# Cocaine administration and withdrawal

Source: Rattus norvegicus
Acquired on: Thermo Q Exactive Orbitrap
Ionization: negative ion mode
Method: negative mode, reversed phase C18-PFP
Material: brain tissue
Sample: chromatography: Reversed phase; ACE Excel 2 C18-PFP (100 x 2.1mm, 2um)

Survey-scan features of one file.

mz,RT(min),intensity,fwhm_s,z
158.1,3.21,5.6e3,2,-
285.2,3.22,1.1e4,2,-
974.2,3.22,6.6e3,4,1
505.3,3.22,6.6e3,2,1
961.6,3.22,5.4e3,6,-
488.2,3.23,1.8e4,2,-
980.3,3.24,1.1e4,1,-
965.3,3.24,1.1e4,2,1
973.6,3.24,8.6e3,4,-
376.0,3.24,8.5e3,1,1
962.7,3.24,8.0e3,3,1
391.2,3.24,6.6e3,6,-
951.8,3.24,1.7e4,3,1
320.0,3.24,7.7e3,4,-
458.3,3.25,1.4e4,2,1
403.3,3.25,1.1e4,4,-
951.1,3.25,6.2e3,5,-
409.3,3.26,1.8e4,2,-
967.3,3.26,1.4e4,3,1
346.2,3.26,1.4e4,2,1
556.0,3.26,9.8e3,3,-
797.0,3.26,6.5e3,1,-
190.1,3.26,6.1e3,3,-
807.9,3.26,5.9e3,4,-
796.0,3.26,5.8e3,4,-
695.0,3.27,2.9e4,3,1
359.2,3.27,2.0e4,2,1
926.7,3.27,1.1e4,3,1
927.3,3.27,6.9e3,3,-
941.3,3.27,6.3e3,2,-
789.5,3.27,6.0e3,3,1
400.1,3.27,5.5e3,2,-
942.2,3.28,6.7e3,4,1
390.2,3.28,1.1e4,2,-
263.1,3.28,9.1e3,3,1
844.4,3.28,6.3e3,2,1
800.9,3.29,6.0e3,3,1
341.2,3.29,6.0e3,3,-
322.2,3.30,8.6e3,2,-
197.0,3.30,8.6e3,3,-
784.2,3.30,5.5e3,3,-
333.1,3.31,6.6e3,2,-
558.3,3.31,5.5e3,6,-
745.7,3.32,1.2e4,3,-
407.2,3.32,7.7e3,2,-
476.3,3.32,1.3e4,2,1
850.8,3.32,8.8e3,4,-
243.2,3.32,7.9e3,2,-
240.1,3.32,7.8e3,3,-
986.7,3.34,1.2e4,3,1
708.5,3.34,8.2e3,2,1
893.7,3.34,5.9e3,3,-
988.7,3.35,9.9e3,6,-
935.0,3.35,8.3e3,3,-
326.2,3.35,7.7e3,2,-
861.8,3.35,6.8e3,2,1
350.2,3.36,3.1e4,2,1
304.1,3.36,2.8e4,2,1
405.2,3.36,1.1e4,2,-
670.2,3.36,9.7e3,4,-
372.2,3.36,8.1e3,2,-
359.2,3.36,7.6e3,3,-
279.2,3.36,6.2e3,2,-
314.2,3.36,5.6e3,3,-
719.3,3.36,5.5e3,3,-
493.4,3.36,1.1e4,2,1
995.3,3.36,7.3e3,4,-
796.7,3.37,2.1e4,3,1
597.4,3.37,1.0e4,2,1
460.2,3.38,2.1e4,2,1
292.1,3.38,2.0e4,2,1
797.0,3.38,1.9e4,4,1
409.3,3.38,1.2e4,3,1
633.4,3.38,1.1e4,5,-
190.0,3.38,8.4e3,2,-
775.1,3.38,6.6e3,2,-
431.2,3.39,3.2e4,2,1
935.2,3.39,1.8e4,3,1
930.5,3.39,8.6e3,2,-
634.5,3.39,7.6e3,3,-
322.3,3.40,1.1e4,2,-
770.5,3.40,7.2e3,2,-
957.5,3.40,7.0e3,3,1
918.4,3.40,6.8e3,2,-
390.3,3.40,6.0e3,2,1
540.3,3.40,2.1e4,2,1
488.3,3.40,9.7e3,2,-
810.2,3.40,8.9e3,2,-
605.1,3.40,6.3e3,3,-
931.2,3.41,1.2e4,4,1
335.2,3.41,8.4e3,2,-
924.4,3.41,8.0e3,2,-
329.2,3.41,7.0e3,3,-
451.3,3.42,6.2e3,3,-
815.0,3.42,5.6e3,2,1
787.7,3.43,2.1e4,4,1
281.2,3.43,1.6e4,2,1
818.9,3.43,9.7e3,3,-
923.9,3.43,7.1e3,4,-
902.8,3.43,6.3e3,4,1
783.2,3.44,2.9e4,3,1
324.2,3.44,2.1e4,2,1
853.7,3.44,7.3e3,5,-
902.5,3.44,5.5e3,5,1
774.0,3.44,1.3e4,3,-
853.3,3.44,9.4e3,5,1
896.6,3.45,3.7e4,3,-
809.7,3.45,1.0e4,3,1
907.7,3.45,9.3e3,4,-
373.3,3.45,6.6e3,2,1
672.1,3.45,5.6e3,3,-
936.6,3.46,3.3e4,3,-
906.2,3.46,2.3e4,2,-
952.2,3.46,1.7e4,3,-
381.2,3.46,1.7e4,2,1
824.9,3.46,1.7e4,2,-
947.7,3.46,1.5e4,2,1
978.5,3.46,1.1e4,2,1
577.5,3.46,1.1e4,2,-
989.7,3.46,1.0e4,3,1
851.4,3.46,7.1e3,3,-
894.1,3.47,2.3e4,2,-
925.3,3.47,1.6e4,4,1
610.8,3.47,1.3e4,3,-
850.8,3.47,1.1e4,3,-
666.3,3.47,9.3e3,3,-
433.2,3.47,5.5e3,2,1
594.0,3.48,8.0e3,5,-
493.4,3.48,6.5e3,3,1
956.7,3.48,6.3e3,5,-
659.5,3.48,5.9e3,3,-
889.0,3.48,5.4e3,2,-
792.0,3.49,1.8e4,3,1
708.4,3.49,1.5e4,2,-
386.3,3.49,1.4e4,3,1
698.4,3.49,1.2e4,3,1
888.4,3.49,6.7e3,3,-
956.1,3.49,6.6e3,3,1
939.2,3.49,5.9e3,4,-
491.4,3.49,5.8e3,3,-
350.1,3.49,5.7e3,3,-
995.5,3.49,2.0e4,2,-
938.6,3.49,9.7e3,4,-
969.9,3.49,6.5e3,3,1
750.3,3.49,6.1e3,4,1
663.7,3.49,5.5e3,2,-
870.3,3.50,1.0e4,2,1
195.2,3.50,9.8e3,3,-
994.2,3.50,8.8e3,4,-
759.2,3.50,8.3e3,2,-
323.2,3.50,7.7e3,2,-
283.2,3.50,6.8e3,9,-
801.6,3.51,2.2e4,2,-
467.1,3.51,7.8e3,2,1
239.1,3.51,6.8e3,4,-
375.0,3.52,1.6e4,3,-
207.2,3.53,1.3e4,4,-
942.8,3.53,6.2e3,3,-
708.5,3.54,1.5e4,2,1
415.2,3.54,1.0e4,2,1
579.0,3.54,9.2e3,4,-
774.7,3.54,2.2e4,3,-
872.6,3.54,1.5e4,3,1
848.9,3.54,9.5e3,2,1
654.4,3.54,9.4e3,2,-
618.7,3.54,8.1e3,3,-
682.3,3.55,1.3e4,3,-
900.7,3.55,7.1e3,2,-
586.6,3.55,6.8e3,2,-
782.3,3.56,6.9e3,4,-
719.2,3.56,5.9e3,2,-
344.2,3.56,5.8e3,2,-
375.0,3.57,1.2e4,2,1
959.6,3.57,9.3e3,4,1
944.3,3.58,1.2e4,4,1
748.0,3.58,2.7e4,2,-
598.2,3.58,1.3e4,3,-
998.0,3.58,9.0e3,4,-
997.3,3.58,8.1e3,3,1
875.8,3.58,7.1e3,4,-
372.2,3.58,6.9e3,2,-
903.2,3.58,6.3e3,3,-
960.1,3.59,8.1e3,5,-
489.4,3.59,7.0e3,2,1
798.8,3.60,2.3e4,2,1
487.4,3.60,2.0e4,2,1
638.9,3.60,1.9e4,2,-
527.1,3.60,1.8e4,2,1
473.4,3.60,9.9e3,2,1
850.0,3.60,6.5e3,4,1
301.3,3.60,6.2e3,2,-
457.2,3.62,3.0e4,2,1
880.1,3.62,8.3e3,3,1
865.2,3.62,1.3e4,3,1
776.9,3.62,7.1e3,3,-
742.7,3.62,5.8e3,4,-
582.5,3.62,5.5e3,2,1
794.6,3.63,2.2e4,3,1
628.8,3.63,1.0e4,3,-
984.1,3.63,6.6e3,3,-
777.6,3.63,6.5e3,2,-
838.6,3.63,6.1e3,1,-
428.3,3.64,1.1e4,5,1
995.1,3.64,1.0e4,3,-
983.5,3.64,1.0e4,4,1
928.3,3.64,9.3e3,4,-
806.4,3.64,5.8e3,3,-
758.4,3.65,2.6e4,3,-
568.6,3.65,2.2e4,2,1
927.8,3.65,1.4e4,3,-
816.4,3.65,1.3e4,4,-
760.4,3.65,9.6e3,2,-
243.2,3.65,7.7e3,3,1
737.6,3.65,6.5e3,4,-
654.5,3.65,5.6e3,6,1
410.3,3.66,3.0e4,2,1
916.4,3.66,2.3e4,2,1
742.2,3.66,1.2e4,3,-
271.0,3.66,1.0e4,2,-
648.2,3.66,6.6e3,2,1
828.2,3.67,8.8e3,4,-
937.7,3.67,8.1e3,2,-
826.0,3.67,5.7e3,3,1
903.5,3.67,1.5e4,2,1
826.4,3.67,1.2e4,4,-
871.9,3.67,6.9e3,4,1
587.4,3.67,5.8e3,3,-
653.8,3.68,9.0e3,5,-
408.3,3.68,8.8e3,2,1
955.9,3.68,6.7e3,3,-
934.6,3.69,2.3e4,2,-
143.1,3.69,1.6e4,4,-
405.2,3.69,1.6e4,3,-
944.9,3.69,1.4e4,3,-
669.2,3.69,1.0e4,3,1
986.3,3.69,9.6e3,4,1
952.9,3.69,5.8e3,6,-
938.2,3.70,1.6e4,4,1
197.2,3.70,1.1e4,2,-
935.2,3.70,7.3e3,3,-
929.3,3.70,5.9e3,10,-
969.2,3.71,2.2e4,3,1
983.0,3.71,5.7e3,2,-
926.2,3.72,3.0e4,1,-
581.2,3.72,1.9e4,2,-
994.0,3.72,1.0e4,3,1
358.1,3.72,7.5e3,3,-
651.8,3.72,7.0e3,2,-
869.6,3.72,7.9e3,3,-
846.8,3.72,5.8e3,3,1
777.6,3.73,2.3e4,3,1
879.2,3.73,2.1e4,2,1
745.0,3.73,9.7e3,4,1
806.4,3.73,8.3e3,4,-
720.7,3.73,5.6e3,7,1
905.0,3.75,1.6e4,3,1
805.9,3.75,1.1e4,3,-
905.3,3.76,2.6e4,3,1
241.1,3.76,1.9e4,3,1
815.6,3.76,1.3e4,2,-
755.2,3.76,9.5e3,3,-
948.3,3.76,7.2e3,4,1
364.3,3.76,6.5e3,3,-
341.1,3.76,1.0e4,2,-
751.5,3.76,1.0e4,3,1
957.0,3.76,8.5e3,4,1
487.3,3.76,6.4e3,3,-
802.1,3.77,1.1e4,3,-
601.2,3.77,8.9e3,3,-
902.2,3.78,1.9e4,3,1
850.6,3.78,1.1e4,3,-
871.9,3.78,9.4e3,5,-
641.6,3.78,8.4e3,3,-
397.3,3.78,6.6e3,4,-
883.0,3.78,5.9e3,3,-
984.6,3.79,2.3e4,4,1
872.7,3.79,1.0e4,4,-
830.9,3.79,1.0e4,2,-
330.2,3.79,9.7e3,2,-
198.2,3.79,7.2e3,3,-
387.3,3.79,5.8e3,5,-
973.5,3.80,3.5e4,3,1
995.8,3.80,1.3e4,2,-
991.1,3.80,7.5e3,6,1
789.3,3.80,6.3e3,3,1
363.1,3.80,5.9e3,2,-
615.0,3.81,3.7e4,3,-
869.5,3.81,3.1e4,3,1
980.2,3.81,2.5e4,4,1
985.3,3.81,8.7e3,4,1
994.1,3.81,7.2e3,4,1
820.1,3.82,2.1e4,2,-
228.2,3.82,7.5e3,2,-
479.2,3.82,7.1e3,2,1
936.0,3.82,5.7e3,2,1
665.6,3.83,2.7e4,3,1
281.2,3.83,1.6e4,4,1
999.3,3.84,2.0e4,5,-
532.4,3.84,1.2e4,3,-
998.9,3.85,3.7e4,3,1
887.7,3.85,1.9e4,2,1
822.3,3.85,1.4e4,2,1
494.2,3.85,1.0e4,3,1
821.5,3.85,8.6e3,3,-
249.1,3.85,7.6e3,3,-
364.2,3.86,1.6e4,2,1
363.2,3.86,1.3e4,2,-
923.2,3.86,8.4e3,3,1
698.4,3.86,7.7e3,3,-
998.5,3.87,1.2e4,4,-
317.2,3.87,9.2e3,2,-
609.9,3.87,1.9e4,2,-
762.6,3.87,1.9e4,3,-
346.2,3.87,1.6e4,2,1
570.3,3.87,1.4e4,2,1
808.8,3.87,6.7e3,2,-
477.4,3.88,2.7e4,2,1
307.1,3.88,8.5e3,3,-
499.3,3.88,7.5e3,3,1
650.5,3.89,1.8e4,2,-
430.3,3.89,1.1e4,3,-
813.2,3.89,1.0e4,2,-
748.9,3.89,7.9e3,6,-
513.3,3.89,6.5e3,4,1
869.2,3.89,5.6e3,3,-
431.3,3.89,5.6e3,2,-
411.3,3.90,5.6e3,3,-
250.6,3.91,1.8e4,2,-
994.7,3.91,1.3e4,4,1
697.9,3.91,9.9e3,3,1
250.9,3.91,1.6e4,4,-
966.7,3.91,7.3e3,2,-
225.1,3.91,6.0e3,3,-
863.7,3.92,1.9e4,3,-
373.3,3.92,1.3e4,2,-
614.7,3.92,9.2e3,3,-
415.3,3.92,8.2e3,4,-
483.2,3.92,7.7e3,3,1
149.9,3.92,7.5e3,3,-
864.3,3.93,3.0e4,3,-
647.7,3.93,2.9e4,2,-
648.4,3.93,1.7e4,2,-
413.3,3.93,1.4e4,2,-
781.8,3.93,1.2e4,2,-
931.4,3.93,8.2e3,4,1
228.2,3.93,8.0e3,2,-
592.5,3.93,7.2e3,4,1
518.1,3.93,6.6e3,3,-
853.6,3.93,5.9e3,5,-
850.4,3.93,5.8e3,3,-
586.1,3.94,9.6e3,2,-
907.2,3.96,2.9e4,2,1
992.3,3.96,2.2e4,3,-
544.0,3.96,2.0e4,2,-
739.0,3.96,1.2e4,4,-
849.5,3.96,5.6e3,3,-
265.1,3.96,1.8e4,2,1
554.1,3.96,9.6e3,3,-
975.4,3.96,6.5e3,3,-
731.0,3.97,1.9e4,3,-
974.9,3.97,8.9e3,3,-
584.7,3.97,6.3e3,4,-
274.2,3.98,2.2e4,2,1
242.2,3.98,1.5e4,2,-
896.6,3.98,9.1e3,4,-
298.2,3.99,1.0e4,2,1
167.0,3.99,8.0e3,11,-
444.3,4.00,1.5e4,2,1
962.3,4.00,6.7e3,3,1
958.9,4.00,1.8e4,3,1
557.3,4.00,1.5e4,3,1
862.8,4.00,7.1e3,3,-
574.6,4.02,1.7e4,2,-
767.1,4.02,8.4e3,3,-
282.2,4.02,7.5e3,3,-
883.6,4.03,2.5e4,3,1
392.3,4.03,1.9e4,2,1
791.4,4.03,9.3e3,2,-
313.2,4.03,6.8e3,2,-
806.4,4.03,5.4e3,5,-
930.3,4.04,1.1e4,3,-
568.1,4.04,1.0e4,3,-
940.0,4.04,9.2e3,2,-
332.1,4.05,2.8e4,2,1
940.4,4.05,9.1e3,3,-
415.3,4.05,5.8e3,4,-
757.7,4.05,1.5e4,3,1
442.3,4.05,1.3e4,2,1
825.7,4.05,5.5e3,2,-
715.0,4.06,8.3e3,3,-
250.5,4.06,7.8e3,5,-
910.4,4.06,7.1e3,4,-
377.2,4.07,1.2e4,2,1
253.1,4.07,1.0e4,3,-
536.3,4.07,9.0e3,3,-
805.2,4.07,7.0e3,5,-
973.9,4.07,6.5e3,3,-
227.2,4.07,6.4e3,4,-
317.1,4.07,6.4e3,4,-
754.6,4.07,6.3e3,3,-
